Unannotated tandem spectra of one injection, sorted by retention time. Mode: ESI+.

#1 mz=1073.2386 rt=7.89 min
149.879: 9, 159.064: 9, 181.901: 9, 184.087: 9, 428.050: 18, 464.149: 18, 566.217: 36, 646.191: 67, 664.202: 18, 918.696: 18, 944.198: 51, 1055.231: 36, 1069.895: 18, 1073.249: 999

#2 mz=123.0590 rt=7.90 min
40.022: 24, 41.030: 24, 42.036: 95, 43.041: 47, 51.022: 24, 53.043: 71, 67.041: 24, 71.029: 24, 78.040: 256, 79.046: 47, 80.051: 999, 96.049: 47, 106.035: 47, 123.059: 187

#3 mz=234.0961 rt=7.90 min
41.040: 14, 56.051: 84, 78.037: 16, 80.051: 63, 83.039: 49, 84.047: 102, 106.030: 25, 112.038: 15, 123.059: 999

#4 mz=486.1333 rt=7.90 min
56.051: 195, 70.067: 65, 78.035: 65, 80.050: 195, 83.039: 65, 84.047: 195, 96.049: 130, 103.980: 65, 106.032: 130, 123.058: 999, 179.033: 195, 184.077: 130, 274.065: 195, 357.082: 130

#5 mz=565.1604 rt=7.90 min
70.065: 334, 105.113: 334, 130.051: 167, 140.075: 167, 184.087: 334, 257.080: 334, 258.073: 334, 260.079: 334, 290.040: 334, 333.073: 334, 436.113: 999, 490.133: 669, 515.550: 334, 565.154: 334

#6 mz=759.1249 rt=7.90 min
84.048: 400, 211.891: 200, 221.080: 200, 224.036: 200, 226.123: 400, 235.075: 400, 252.109: 400, 410.036: 400, 436.107: 599, 580.045: 400, 619.052: 400, 620.063: 999, 741.124: 400, 742.107: 799

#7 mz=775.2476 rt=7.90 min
177.013: 111, 228.082: 111, 254.807: 111, 274.105: 332, 355.090: 221, 364.334: 221, 421.095: 221, 445.101: 221, 484.156: 332, 529.205: 221, 550.154: 332, 739.235: 221, 757.233: 554, 775.256: 999

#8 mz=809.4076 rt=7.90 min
70.068: 666, 72.082: 666, 86.104: 666, 155.082: 333, 169.948: 333, 184.051: 333, 184.230: 333, 276.165: 666, 330.142: 666, 429.220: 999, 430.219: 666, 550.154: 666, 594.797: 666, 595.304: 999

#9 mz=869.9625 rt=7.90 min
72.082: 999, 84.047: 247, 86.100: 411, 129.106: 247, 174.062: 247, 184.079: 247, 702.602: 247, 702.766: 247, 718.775: 247, 842.311: 247, 842.515: 329, 842.736: 329, 842.911: 685, 843.319: 247

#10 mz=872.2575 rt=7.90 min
71.038: 400, 72.083: 600, 86.098: 400, 174.064: 600, 314.832: 400, 392.148: 400, 514.249: 400, 550.151: 999, 702.091: 400, 702.427: 600, 743.180: 400, 755.258: 600, 778.264: 400, 842.715: 799

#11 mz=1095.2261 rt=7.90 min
184.081: 256, 211.811: 85, 253.170: 85, 258.123: 85, 292.710: 85, 297.907: 85, 319.100: 85, 330.058: 85, 330.950: 85, 828.068: 171, 872.092: 171, 966.172: 171, 1077.202: 171, 1095.229: 999

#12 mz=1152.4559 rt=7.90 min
145.052: 34, 163.063: 34, 289.100: 34, 325.129: 620, 487.191: 999, 649.242: 671, 775.288: 34, 811.314: 458, 973.375: 280, 1095.178: 34, 1095.327: 45, 1095.611: 45, 1135.427: 248, 1152.468: 72

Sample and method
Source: Homo sapiens
MS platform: ABI Sciex 6600 TripleTOF
Genotype: wild type
Material: breast cancer cells
Strain: MCF-7
Run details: chromatography: Reversed phase; ACQUITY UPLC BEH Amide (100 x 2.1mm,1.7um)
Dataset: Untargeted metabolomic profile in control and YEATS4 knockdown MCF-7 cells
Repository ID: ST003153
